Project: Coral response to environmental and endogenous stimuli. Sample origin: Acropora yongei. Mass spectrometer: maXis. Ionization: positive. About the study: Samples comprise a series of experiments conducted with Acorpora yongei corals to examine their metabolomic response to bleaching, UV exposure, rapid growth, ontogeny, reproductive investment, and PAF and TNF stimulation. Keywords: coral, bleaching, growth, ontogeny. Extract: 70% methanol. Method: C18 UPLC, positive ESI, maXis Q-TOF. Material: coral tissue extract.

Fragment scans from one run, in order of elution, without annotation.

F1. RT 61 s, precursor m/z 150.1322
strong (>30%): 120.0823 134.0947 135.1044
medium (5-30%): 93.0701 99.0696 106.0684 116.9311 119.0834 121.0870 136.1089

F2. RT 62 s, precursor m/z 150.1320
strong (>30%): 134.0957 135.1029
medium (5-30%): 105.0342 106.0668 116.9325 120.0774 120.9411 135.1273 136.1060 148.1130

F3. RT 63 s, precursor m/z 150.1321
strong (>30%): 120.0801 135.1033 136.1052
medium (5-30%): 103.9539 107.0695 116.9302 118.0606 122.0928 128.9576 134.0958

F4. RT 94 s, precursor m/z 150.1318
strong (>30%): 134.0950 135.1028 150.1281
medium (5-30%): 94.0640 105.0321 107.0672 116.9323 120.0818 121.0286 136.1046

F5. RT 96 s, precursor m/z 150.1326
strong (>30%): 134.0970 135.1027
medium (5-30%): 116.9280 116.9495 118.9271 120.0785 122.0882 133.9798 134.9426 136.1261

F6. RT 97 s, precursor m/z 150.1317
strong (>30%): 134.0956 135.1033
medium (5-30%): 91.0536 110.0008 110.9882 116.9288 119.0725 134.9445 136.1058 142.9620

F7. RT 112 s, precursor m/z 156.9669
strong (>30%): 106.9633 115.9660 124.9741 133.9790 140.9586 142.9846 152.9539
medium (5-30%): 97.9574 116.9669 135.9799

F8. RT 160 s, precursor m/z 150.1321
strong (>30%): 120.0785 134.0974 135.1033
medium (5-30%): 91.0575 94.0770 103.0974 106.0657 107.0755 116.9302 121.0855

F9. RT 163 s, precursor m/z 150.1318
strong (>30%): 134.0962 135.1039
medium (5-30%): 91.0496 107.0714 120.0799 121.0834 122.0225 122.0929 136.1072 150.1314

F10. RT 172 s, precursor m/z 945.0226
strong (>30%): 267.0935 285.1307 472.2434 619.1179 693.7310 696.1496 713.7929 772.8259 776.2932 808.0797

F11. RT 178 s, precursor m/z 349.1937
strong (>30%): 101.9509 145.9451 182.0852 206.8793 239.9381 253.9095 265.0005 282.8877 292.8757 333.1678

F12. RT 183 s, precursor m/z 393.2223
strong (>30%): 139.0394 149.0192 215.0505 224.8879 253.8616 274.8548 276.9042 289.1476 290.8897 311.8440

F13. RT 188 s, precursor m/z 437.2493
strong (>30%): 152.9494 155.0682 181.0823 215.0013 249.1216 272.8791 283.8831 335.8615 375.3653 416.8495

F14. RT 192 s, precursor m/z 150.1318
strong (>30%): 134.0959 135.1041
medium (5-30%): 120.0800 135.1644 136.1085
weak (<5%): 107.0733 115.0539 115.9682 116.9282 134.0607

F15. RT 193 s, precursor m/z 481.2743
strong (>30%): 135.1181 139.0724 167.8980 209.0721 225.0674 253.1332 318.8633 325.1486 338.1265 340.1569

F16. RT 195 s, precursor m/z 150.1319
strong (>30%): 134.0967 135.1044
medium (5-30%): 91.0514 93.0722 108.0817 116.0453 120.0796 121.0849 132.0800 136.1049

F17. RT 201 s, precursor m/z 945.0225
strong (>30%): 107.9670 115.0356 233.0792 324.1121 392.0965 667.2260 818.6842 843.7577 882.8455 945.0301

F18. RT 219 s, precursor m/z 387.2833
strong (>30%): 205.1300
medium (5-30%): 135.0788 178.1204 203.0642 223.1427 225.9310 255.1192 265.1237 272.9153 301.9122

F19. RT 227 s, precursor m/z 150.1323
strong (>30%): 120.0799 134.0970 135.1036
medium (5-30%): 106.0643 107.0686 115.0568 116.9309 119.0726 120.0998 136.1095

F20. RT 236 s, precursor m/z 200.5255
strong (>30%): 140.9576 176.9786
medium (5-30%): 95.0836 101.9521 113.9660 132.9610 134.9439 158.9689 162.9503 174.9823

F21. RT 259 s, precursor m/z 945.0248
strong (>30%): 123.9426 335.1429 489.2840 489.4424 645.4353 680.1758 716.3170 755.8154 802.7780 929.2801

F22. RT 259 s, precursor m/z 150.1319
strong (>30%): 134.0956 135.1039
medium (5-30%): 91.0556 107.0724 108.0768 115.0547 120.0800 136.1073
weak (<5%): 104.0675 134.9446

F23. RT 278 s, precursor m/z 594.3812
strong (>30%): 160.1198 187.1472 558.3652 576.3532 577.3544
medium (5-30%): 104.1093 213.0592 267.1464 427.2807 558.3302

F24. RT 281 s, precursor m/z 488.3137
strong (>30%): 413.2682 470.2882
medium (5-30%): 143.0861 228.1530 241.1582 309.1231 337.2497 412.2841 414.2733 474.2498

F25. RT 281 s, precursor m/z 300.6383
strong (>30%): 235.1248 244.1301 253.1351 253.2724 262.1432
medium (5-30%): 171.0796 200.0888 206.0986 245.1319 261.7223

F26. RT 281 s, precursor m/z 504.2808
strong (>30%): 106.1242 150.1414 186.8641 192.1461 260.1310 318.2063 319.2364 351.7911 474.0282 489.3033

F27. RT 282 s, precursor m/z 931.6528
strong (>30%): 430.2946 448.3063 449.3141 466.3166 467.3203
medium (5-30%): 251.1642 412.2847 413.2817 431.3020 471.5355

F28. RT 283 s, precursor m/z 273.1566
strong (>30%): 117.9974 161.1311 203.9129 206.1118 222.1300 231.1456 235.1294 244.1316 253.1396 271.1819

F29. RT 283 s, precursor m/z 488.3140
strong (>30%): 213.0477 330.9231 413.2623 470.2888
medium (5-30%): 107.9672 165.0913 277.2095 295.2444 363.2305 383.9428

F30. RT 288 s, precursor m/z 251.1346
strong (>30%): 121.0282 149.0579
medium (5-30%): 97.9904 112.9873 122.0308 171.1240 183.0508 186.9214 198.9237 234.9455
